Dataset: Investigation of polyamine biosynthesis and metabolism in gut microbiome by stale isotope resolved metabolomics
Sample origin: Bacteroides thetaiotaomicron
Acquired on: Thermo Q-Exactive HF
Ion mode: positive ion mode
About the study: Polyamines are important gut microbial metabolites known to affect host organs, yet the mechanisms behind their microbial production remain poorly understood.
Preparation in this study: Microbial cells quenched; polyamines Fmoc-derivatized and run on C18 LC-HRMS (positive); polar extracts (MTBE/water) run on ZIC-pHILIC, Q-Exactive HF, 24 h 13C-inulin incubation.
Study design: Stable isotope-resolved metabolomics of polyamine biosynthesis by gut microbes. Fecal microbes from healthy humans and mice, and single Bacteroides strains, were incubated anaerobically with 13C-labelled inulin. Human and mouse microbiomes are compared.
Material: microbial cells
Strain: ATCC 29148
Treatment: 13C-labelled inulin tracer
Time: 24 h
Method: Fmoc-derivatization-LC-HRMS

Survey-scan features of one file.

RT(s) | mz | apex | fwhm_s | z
703 | 85.0766 | 5.1e6 | 4 | -
703 | 83.0610 | 3.8e6 | 4 | -
703 | 551.2731 | 3.5e6 | 17 | -
703 | 826.8229 | 2.6e6 | 13 | 1
703 | 339.1610 | 1.9e6 | 12 | -
703 | 133.3079 | 1.8e6 | 13 | -
703 | 133.3112 | 1.8e6 | 13 | -
703 | 101.0715 | 1.4e6 | 5 | -
703 | 810.8475 | 1.0e6 | 11 | 2
703 | 97.0765 | 9.4e5 | 8 | -
703 | 133.0973 | 8.7e5 | 12 | -
704 | 818.3349 | 3.5e6 | 10 | 2
704 | 534.2940 | 1.8e6 | 15 | -
704 | 552.2175 | 1.7e6 | 11 | 1
704 | 294.0848 | 1.6e6 | 17 | 2
704 | 534.2844 | 2.2e6 | 10 | -
704 | 228.2324 | 1.9e6 | 11 | 1
704 | 560.2038 | 1.6e6 | 11 | -
704 | 573.2007 | 1.0e6 | 18 | -
704 | 355.1651 | 8.4e5 | 13 | -
705 | 578.3012 | 2.4e6 | 9 | 1
705 | 113.9640 | 2.1e6 | 39 | -
705 | 110.0716 | 1.8e6 | 5 | -
706 | 144.9822 | 6.2e6 | 8 | -
706 | 110.0203 | 4.8e6 | 16 | -
706 | 179.0816 | 3.2e6 | 13 | -
706 | 111.0205 | 2.5e6 | 20 | -
706 | 513.5080 | 1.8e6 | 12 | -
706 | 116.0902 | 1.8e6 | 15 | -
706 | 409.0847 | 1.8e6 | 16 | -
706 | 552.2758 | 8.7e5 | 11 | -
706 | 177.0700 | 8.4e5 | 10 | -
706 | 810.3463 | 8.3e5 | 14 | -
707 | 533.2906 | 5.3e6 | 15 | -
707 | 533.2811 | 4.3e6 | 13 | -
707 | 576.2862 | 3.1e6 | 4 | 1
707 | 826.3207 | 2.2e6 | 11 | 1
707 | 533.3042 | 1.9e6 | 13 | 1
707 | 560.7042 | 1.6e6 | 15 | 2
707 | 411.0847 | 8.4e5 | 16 | -
